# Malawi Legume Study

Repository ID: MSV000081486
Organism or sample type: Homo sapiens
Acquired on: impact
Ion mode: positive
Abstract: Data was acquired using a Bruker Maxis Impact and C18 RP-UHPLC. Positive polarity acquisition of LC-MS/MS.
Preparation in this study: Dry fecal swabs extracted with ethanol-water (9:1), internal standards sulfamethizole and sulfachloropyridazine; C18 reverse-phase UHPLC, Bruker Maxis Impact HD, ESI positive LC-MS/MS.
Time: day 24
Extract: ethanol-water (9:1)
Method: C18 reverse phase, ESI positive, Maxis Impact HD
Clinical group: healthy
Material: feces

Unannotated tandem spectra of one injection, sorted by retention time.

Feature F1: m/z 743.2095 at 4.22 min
Ion m/z  Relative
309.192  8
287.180  7
265.167  14
243.155  21
221.141  36
212.137  7
199.126  13
190.122  10
188.106  7
177.113  62
175.098  8
168.110  12
155.100  12
146.095  21
133.087  100
131.072  6
124.082  22
117.093  14
102.069  19
89.061  65
87.046  18
80.057  12

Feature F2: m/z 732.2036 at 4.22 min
Ion m/z  Relative
287.178  12
265.166  18
243.155  20
221.139  29
210.119  8
199.128  20
188.107  6
178.116  7
177.113  46
175.097  7
168.108  14
155.100  16
146.096  18
134.091  11
133.087  100
124.082  26
117.091  6
102.070  23
90.065  9
89.061  68
87.046  15
80.057  17

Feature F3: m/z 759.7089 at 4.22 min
Ion m/z  Relative
276.157  9
265.165  15
254.144  10
243.153  17
232.133  15
221.140  38
210.119  11
199.127  22
188.103  14
177.115  74
168.109  12
166.092  16
155.102  13
146.095  16
144.079  14
133.088  100
124.082  23
117.093  10
102.069  16
89.061  87
87.045  20
80.056  16

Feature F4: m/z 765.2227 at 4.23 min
Ion m/z  Relative
287.179  7
265.167  22
243.154  23
221.141  46
212.135  8
199.128  28
190.122  13
177.114  84
175.097  8
168.109  13
166.093  7
155.101  22
146.095  21
134.091  7
133.087  100
131.072  12
124.082  22
117.092  13
102.069  10
89.061  73
87.046  16
80.056  8

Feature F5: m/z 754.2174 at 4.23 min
Ion m/z  Relative
309.195  6
265.167  16
243.155  20
232.131  7
221.141  35
212.134  6
199.128  17
190.123  7
177.114  63
168.107  12
166.094  6
155.100  16
146.096  20
144.080  6
133.087  100
131.071  8
124.082  22
117.092  12
102.069  18
89.061  68
87.046  14
80.056  11

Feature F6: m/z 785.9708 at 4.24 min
Ion m/z  Relative
785.969  28
265.168  13
243.154  14
232.133  8
221.141  37
199.128  17
188.105  13
177.113  59
175.097  9
168.109  11
166.093  12
155.101  8
146.095  15
144.079  9
133.087  100
131.073  11
124.083  14
117.093  11
102.068  9
89.062  82
87.046  20
80.056  8

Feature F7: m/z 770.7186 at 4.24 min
Ion m/z  Relative
265.167  13
243.156  15
221.141  45
210.117  9
199.127  23
190.119  10
188.106  12
177.114  78
175.098  8
168.108  12
166.091  14
155.100  10
146.095  14
144.079  10
133.088  99
124.082  22
117.093  10
115.078  8
102.070  20
89.061  100
87.045  23
80.056  11

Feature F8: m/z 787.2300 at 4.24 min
Ion m/z  Relative
785.712  13
784.726  8
309.192  9
265.166  21
243.153  24
221.140  45
199.126  26
190.122  11
188.105  8
177.113  78
175.098  11
168.108  17
155.100  19
146.095  15
133.087  100
131.072  10
124.082  22
117.092  16
102.069  14
89.061  67
87.046  19
80.056  8

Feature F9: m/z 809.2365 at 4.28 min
Ion m/z  Relative
807.711  13
309.189  9
287.175  8
265.162  31
243.148  26
222.141  7
221.137  41
212.135  11
199.123  32
190.120  15
177.110  62
168.107  11
155.098  21
146.093  17
133.085  100
131.069  10
124.082  20
117.090  15
102.068  25
89.060  76
87.046  15
80.055  8

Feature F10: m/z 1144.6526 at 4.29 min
Ion m/z  Relative
1144.656  100
1143.000  18
1142.852  3
1142.769  2
1142.658  17
1142.334  6
1142.012  7
1141.687  6
1141.353  10
1141.008  6
277.092  2
254.137  2
221.138  4
210.118  4
188.103  5
177.109  5
175.095  2
166.088  5
144.078  4
133.086  18
89.059  12
87.042  2

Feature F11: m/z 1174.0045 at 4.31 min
Ion m/z  Relative
1174.006  100
1172.356  29
1172.016  22
1171.664  5
1171.363  5
1171.043  9
1170.700  10
1170.365  4
1152.340  2
1150.010  2
991.556  2
254.147  2
232.132  2
222.142  2
210.115  4
188.103  3
177.110  4
144.073  2
133.085  16
117.090  2
89.060  7
87.046  2

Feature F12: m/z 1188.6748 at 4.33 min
Ion m/z  Relative
1188.675  100
1187.014  34
1186.684  16
1186.428  2
1186.342  6
1186.027  5
1185.698  9
1185.382  6
1185.030  4
1185.005  4
397.239  2
251.080  3
188.095  3
177.112  5
175.093  3
166.086  5
146.092  3
144.074  8
133.085  17
131.070  3
117.089  4
89.060  12

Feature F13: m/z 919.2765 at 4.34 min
Ion m/z  Relative
917.772  21
917.281  14
916.776  15
916.531  10
309.184  11
265.159  19
243.146  22
232.125  11
221.134  32
199.121  13
190.116  10
177.109  62
175.093  11
168.104  11
166.088  10
161.115  11
144.074  10
133.083  100
124.078  12
117.090  21
89.058  69
87.043  20

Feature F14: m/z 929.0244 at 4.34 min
Ion m/z  Relative
929.021  57
309.183  11
277.089  8
265.159  22
243.146  18
221.134  29
210.114  11
199.121  20
188.100  9
177.109  74
175.091  9
166.088  10
155.096  8
146.092  11
144.073  10
133.084  100
131.067  11
124.079  18
117.089  22
102.066  14
89.059  86
87.043  22

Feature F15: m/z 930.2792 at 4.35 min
Ion m/z  Relative
928.766  28
928.525  12
928.028  19
927.775  12
309.181  14
265.157  24
243.145  20
221.131  35
199.119  21
190.113  9
177.107  72
175.091  12
168.103  13
155.095  18
146.089  18
144.073  10
133.082  100
131.066  12
124.077  15
117.088  20
89.058  75
87.042  22

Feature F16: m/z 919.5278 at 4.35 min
Ion m/z  Relative
918.012  18
917.747  12
916.780  9
916.521  8
309.181  7
265.159  13
243.143  11
232.122  8
221.131  29
199.118  11
177.107  50
168.103  9
155.095  9
146.090  8
134.086  7
133.083  100
131.068  10
124.077  13
117.088  14
89.058  62
87.042  23
80.053  6

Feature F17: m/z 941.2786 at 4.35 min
Ion m/z  Relative
941.268  70
939.772  27
939.529  12
939.285  14
939.042  21
938.790  19
309.181  12
265.157  17
243.143  15
221.131  33
199.117  13
177.108  59
175.090  10
155.097  9
133.082  100
124.078  17
117.088  9
113.057  10
102.066  12
89.058  74
87.043  20
80.054  9

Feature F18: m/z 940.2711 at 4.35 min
Ion m/z  Relative
940.273  36
938.535  11
309.181  12
287.168  10
265.157  21
243.142  17
221.132  28
199.121  14
190.115  9
188.098  10
177.107  62
155.094  10
146.089  15
144.073  11
133.082  100
124.078  21
117.087  14
113.056  10
102.066  8
89.058  95
87.043  23
80.054  9

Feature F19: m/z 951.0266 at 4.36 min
Ion m/z  Relative
951.029  52
949.268  8
948.799  7
948.551  11
948.310  8
265.155  20
243.143  21
221.130  30
190.114  8
188.098  12
177.107  57
175.090  9
166.086  13
155.093  11
146.091  20
144.073  8
133.082  100
124.078  13
117.087  21
102.064  9
89.057  70
87.042  16

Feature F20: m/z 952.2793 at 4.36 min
Ion m/z  Relative
950.772  24
950.519  12
950.278  14
950.029  19
949.775  19
949.526  16
353.201  10
309.178  10
287.168  13
265.153  20
243.141  21
221.130  33
199.116  23
177.105  57
175.088  16
155.091  10
133.081  100
131.064  15
124.076  16
117.087  15
89.057  75
87.042  20

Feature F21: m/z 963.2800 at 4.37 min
Ion m/z  Relative
963.268  100
961.773  34
961.528  17
961.292  21
961.041  23
960.775  29
960.529  16
309.177  18
265.153  22
243.142  21
221.128  32
212.123  11
199.117  22
177.104  55
146.088  14
144.070  10
133.080  100
124.075  15
117.085  10
102.064  13
89.057  78
87.040  15

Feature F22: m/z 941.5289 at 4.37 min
Ion m/z  Relative
940.010  23
939.758  23
939.527  15
939.016  17
353.202  13
287.164  13
265.153  29
243.141  14
221.129  27
212.123  13
199.117  13
188.095  13
177.105  80
175.089  11
133.079  100
131.064  14
124.076  20
117.087  15
102.064  12
89.057  82
87.042  28
80.052  11

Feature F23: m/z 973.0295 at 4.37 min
Ion m/z  Relative
973.033  44
485.276  9
353.206  9
277.083  11
265.153  12
254.133  10
243.142  14
221.129  16
188.095  12
177.104  55
175.088  13
166.081  11
146.088  14
144.072  22
133.080  100
131.066  16
124.076  25
117.086  14
102.063  10
89.057  97
87.041  20
80.052  10

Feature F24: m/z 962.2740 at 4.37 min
Ion m/z  Relative
962.286  35
960.535  12
309.177  15
287.168  11
265.153  21
243.142  19
239.139  8
232.120  8
221.129  21
190.113  10
178.109  8
177.104  68
175.090  11
168.100  9
166.083  16
134.085  11
133.081  100
131.067  11
124.075  15
117.086  16
89.057  71
87.040  16

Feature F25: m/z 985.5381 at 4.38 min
Ion m/z  Relative
984.027  34
983.775  17
983.512  10
983.301  9
983.047  10
982.800  11
982.535  9
276.142  9
265.152  15
221.129  26
177.103  47
166.079  10
159.094  9
155.092  12
146.087  25
133.079  100
124.074  15
117.084  8
102.063  9
90.062  10
89.056  77
87.040  22

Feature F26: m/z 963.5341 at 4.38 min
Ion m/z  Relative
962.014  28
961.535  16
961.300  13
961.021  23
960.760  14
960.528  17
353.194  14
265.151  26
243.139  18
221.127  33
177.103  86
175.086  17
155.091  19
146.089  12
134.084  13
133.079  100
131.064  22
124.075  23
117.084  16
102.063  14
89.056  82
87.041  28

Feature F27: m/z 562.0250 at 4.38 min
Ion m/z  Relative
265.152  6
243.139  5
221.127  22
210.107  6
199.116  12
190.111  8
188.094  8
177.104  60
175.086  5
168.099  20
166.082  9
155.092  24
146.087  36
144.071  7
133.079  100
131.063  5
124.075  51
117.086  6
102.063  39
89.056  85
87.040  20
80.051  23

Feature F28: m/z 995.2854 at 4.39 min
Ion m/z  Relative
995.284  39
993.508  14
993.067  12
331.148  14
265.154  10
251.070  9
243.143  15
221.127  26
188.094  18
177.103  37
166.080  20
144.072  16
133.080  100
131.064  10
124.075  16
117.084  17
113.055  9
102.064  10
90.059  9
89.056  65
87.040  21
80.052  10

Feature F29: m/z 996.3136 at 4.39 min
Ion m/z  Relative
994.787  17
994.558  10
994.516  9
994.321  11
994.060  22
993.808  24
309.178  13
287.166  14
276.152  8
265.152  27
243.142  12
221.128  30
199.115  15
177.106  61
166.083  8
146.088  11
133.081  100
131.065  14
124.074  16
117.088  14
89.057  65
87.042  10

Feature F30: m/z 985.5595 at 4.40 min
Ion m/z  Relative
984.036  30
983.807  15
983.301  19
983.070  20
982.545  13
309.185  21
287.164  14
265.157  23
254.131  16
221.128  46
199.113  16
177.105  84
168.101  20
166.082  23
146.089  22
144.073  17
133.081  100
124.075  20
117.086  29
102.064  18
89.057  74
87.041  37
